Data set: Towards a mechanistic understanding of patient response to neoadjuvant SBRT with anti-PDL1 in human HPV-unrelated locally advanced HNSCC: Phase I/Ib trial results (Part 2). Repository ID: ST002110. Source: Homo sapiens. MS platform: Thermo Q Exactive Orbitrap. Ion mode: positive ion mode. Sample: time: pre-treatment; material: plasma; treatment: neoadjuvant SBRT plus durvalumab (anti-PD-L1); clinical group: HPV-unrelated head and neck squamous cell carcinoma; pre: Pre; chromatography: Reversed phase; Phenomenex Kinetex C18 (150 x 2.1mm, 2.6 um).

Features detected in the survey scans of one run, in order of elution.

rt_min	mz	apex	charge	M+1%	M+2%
3.73	738.504	2.9e3	-	-	-
3.73	155.154	2.8e3	-	-	-
3.73	891.541	2.5e3	-	-	-
3.73	733.557	2.5e3	-	-	-
3.73	151.123	2.2e3	-	-	-
3.74	90.977	2.9e5	1	1	-
3.74	103.955	2.8e5	1	2	43
3.74	158.964	1.2e5	-	-	-
3.74	88.112	1.2e5	1	5	-
3.74	69.045	1.1e5	-	-	-
3.74	226.951	1.1e5	1	5	-
3.74	132.003	1.0e5	1	3	-
3.74	216.923	1.0e5	-	-	-
3.74	153.139	9.9e4	1	11	-
3.74	247.166	6.8e4	1	15	-
3.74	150.128	6.1e4	1	10	-
3.74	145.979	5.1e4	-	-	-
3.74	107.967	5.0e4	-	-	-
3.74	96.922	4.9e4	-	-	-
3.74	203.933	4.0e4	-	-	-
3.74	86.096	3.4e4	-	-	-
3.74	162.907	3.4e4	-	-	-
3.74	218.920	3.3e4	-	-	-
3.74	206.894	3.1e4	-	-	-
3.74	122.096	2.7e4	-	-	-
3.74	147.977	2.5e4	-	-	-
3.74	148.993	2.5e4	-	-	-
3.74	136.112	2.0e4	-	-	-
3.74	88.076	1.8e4	-	-	-
3.74	242.925	1.8e4	-	-	-
3.74	232.896	1.8e4	-	-	-
3.74	194.117	1.7e4	-	-	-
3.74	306.819	1.7e4	-	-	-
3.74	184.889	1.6e4	-	-	-
3.74	281.164	1.5e4	-	-	-
3.74	158.998	1.5e4	-	-	-
3.74	98.919	1.4e4	-	-	-
3.74	294.939	1.4e4	-	-	-
3.74	190.902	1.4e4	-	-	-
3.74	165.113	1.2e4	-	-	-
3.74	199.990	1.2e4	-	-	-
3.74	838.509	1.1e4	-	-	-
3.74	150.932	1.1e4	-	-	-
3.74	130.159	1.1e4	-	-	-
3.74	79.990	1.0e4	-	-	-
3.74	262.180	9.8e3	-	-	-
3.74	274.881	9.5e3	-	-	-
3.74	362.926	9.3e3	-	-	-
3.74	243.941	9.2e3	-	-	-
3.74	316.848	8.9e3	-	-	-
3.74	236.998	8.8e3	-	-	-
3.74	173.078	8.7e3	-	-	-
3.74	352.897	8.6e3	-	-	-
3.74	174.938	7.9e3	-	-	-
3.74	112.896	7.8e3	-	-	-
3.74	250.177	7.7e3	-	-	-
3.74	135.003	7.7e3	-	-	-
3.74	866.540	7.4e3	-	-	-
3.74	308.816	7.3e3	-	-	-
3.74	160.996	7.3e3	-	-	-
3.74	354.285	7.2e3	-	-	-
3.74	248.056	7.1e3	-	-	-
3.74	276.878	6.9e3	-	-	-
3.74	122.924	6.9e3	-	-	-
3.74	240.121	6.8e3	-	-	-
3.74	234.893	6.8e3	-	-	-
3.74	171.185	6.4e3	-	-	-
3.74	116.082	6.3e3	-	-	-
3.74	222.868	6.0e3	-	-	-
3.74	137.096	6.0e3	-	-	-
3.74	116.143	5.6e3	-	-	-
3.74	278.824	5.4e3	-	-	-
3.74	127.086	5.3e3	-	-	-
3.74	600.279	5.3e3	-	-	-
3.74	342.869	5.0e3	-	-	-
3.74	123.092	4.6e3	-	-	-
3.74	807.634	4.3e3	-	-	-
3.74	171.943	4.2e3	-	-	-
3.74	850.552	4.2e3	-	-	-
3.74	167.922	4.2e3	-	-	-
3.74	281.842	3.8e3	-	-	-
3.74	225.881	3.7e3	-	-	-
3.74	137.948	3.6e3	-	-	-
3.74	318.845	3.6e3	-	-	-
3.74	772.525	3.5e3	-	-	-
3.74	174.128	3.5e3	-	-	-
3.74	163.907	3.4e3	-	-	-
3.74	258.980	3.4e3	-	-	-
3.74	200.949	3.1e3	-	-	-
3.74	156.877	2.9e3	-	-	-
3.74	129.102	2.9e3	-	-	-
3.74	125.084	2.4e3	-	-	-
3.74	550.628	2.3e3	-	-	-
3.74	780.551	1.4e5	1	43	-
3.74	230.248	1.2e5	1	12	-
3.74	304.299	1.1e5	1	19	-
3.74	804.551	3.5e4	1	49	-
3.74	832.582	3.3e4	1	52	-
3.74	542.321	3.2e4	1	32	-
3.74	173.201	2.4e4	-	-	-
3.74	830.566	2.3e4	1	49	-
3.74	194.154	2.3e4	-	-	-
3.74	807.571	2.1e4	-	-	-
3.74	504.305	1.5e4	-	-	-
3.74	834.598	1.5e4	1	45	-
3.74	176.143	1.3e4	-	-	-
3.74	184.170	1.2e4	-	-	-
3.74	94.065	1.2e4	-	-	-
3.74	128.143	1.1e4	-	-	-
3.74	568.337	1.0e4	-	-	-
3.74	778.535	1.0e4	1	43	-
3.74	226.216	9.9e3	-	-	-
3.74	796.525	9.4e3	1	59	-
3.74	790.572	8.9e3	-	-	-
3.74	848.537	8.7e3	-	-	-
3.74	123.941	8.7e3	-	-	-
3.74	108.081	8.7e3	-	-	-
3.74	141.102	8.3e3	-	-	-
3.74	798.541	8.0e3	-	-	-
3.74	135.066	7.9e3	-	-	-
3.74	723.541	7.2e3	-	-	-
3.74	230.894	6.7e3	-	-	-
3.74	182.154	6.6e3	-	-	-
3.74	790.535	6.1e3	-	-	-
3.74	754.535	6.1e3	1	49	-
3.74	142.123	6.0e3	-	-	-
3.74	828.551	5.9e3	-	-	-
3.74	178.881	5.8e3	-	-	-
3.74	769.556	5.7e3	-	-	-
3.74	757.555	5.7e3	-	-	-
3.74	824.554	5.4e3	-	-	-
3.74	795.572	5.3e3	2	52	-
3.74	876.570	5.3e3	-	-	-
3.74	360.362	5.2e3	-	-	-
3.74	796.582	5.2e3	-	-	-
3.74	794.566	5.1e3	-	-	-
3.74	204.933	5.0e3	-	-	-
3.74	746.509	4.9e3	-	-	-
3.74	148.112	4.8e3	-	-	-
3.74	210.977	4.8e3	-	-	-
3.74	742.537	4.5e3	1	42	-
3.74	222.052	4.4e3	-	-	-
3.74	431.352	4.3e3	-	-	-
3.74	526.288	4.3e3	-	-	-
3.74	113.107	4.2e3	-	-	-
3.74	865.527	4.0e3	-	-	-
3.74	833.650	3.9e3	-	-	-
3.74	192.138	3.8e3	-	-	-
3.74	856.582	3.7e3	-	-	-
3.74	753.588	3.5e3	-	-	-
3.74	767.540	3.2e3	-	-	-
3.74	842.524	3.1e3	-	-	-
3.74	120.102	3.1e3	-	-	-
3.74	888.524	2.8e3	-	-	-
3.74	244.960	2.8e3	-	-	-
3.74	610.309	2.8e3	-	-	-
3.74	740.521	2.8e3	-	-	-
3.74	202.159	2.5e3	-	-	-
3.74	538.519	2.4e3	-	-	-
3.74	184.112	2.4e3	-	-	-
3.74	835.665	2.4e3	-	-	-
3.74	78.031	2.0e3	-	-	-
3.75	140.068	5.2e4	-	-	-
3.75	100.112	4.8e4	-	-	-
3.75	332.331	3.6e4	1	23	-
3.75	258.279	2.5e4	-	-	-
3.75	725.556	2.0e4	1	57	-
3.75	284.331	1.9e4	1	22	-
3.75	256.299	1.2e4	-	-	-
3.75	326.378	7.2e3	-	-	-
3.75	254.248	5.0e3	-	-	-
3.75	268.263	4.2e3	-	-	-
3.75	72.081	4.0e3	-	-	-
3.76	519.324	2.6e4	-	-	-
3.76	117.138	2.3e4	-	-	-
3.78	95.044	3.6e5	-	-	-
3.78	151.035	3.4e5	-	-	-
3.78	114.558	1.6e5	-	-	-
3.79	343.924	1.5e5	-	-	-
3.79	192.062	9.6e4	-	-	-
3.79	338.909	7.5e4	-	-	-
3.79	423.251	7.2e4	-	-	-
3.79	99.013	2.8e5	-	-	-
3.79	204.020	2.5e5	-	-	-
3.79	546.354	2.2e5	-	-	-
3.79	810.600	2.0e5	1	69	-
3.79	94.547	1.8e5	-	-	-
3.79	288.160	1.6e5	-	-	-
3.79	330.877	1.1e5	-	-	-
3.79	295.648	1.0e5	-	-	-
3.79	318.657	8.7e4	-	-	-
3.80	224.987	3.7e5	-	-	-
3.80	184.946	3.6e5	-	-	-
3.80	317.659	3.5e5	-	-	-
3.80	97.991	3.2e5	-	-	-
3.80	94.545	3.2e5	-	-	-
3.80	182.962	2.9e5	-	-	-
3.80	354.931	2.6e5	-	-	-
3.80	167.986	2.4e5	-	-	-
3.80	116.517	2.4e5	-	-	-
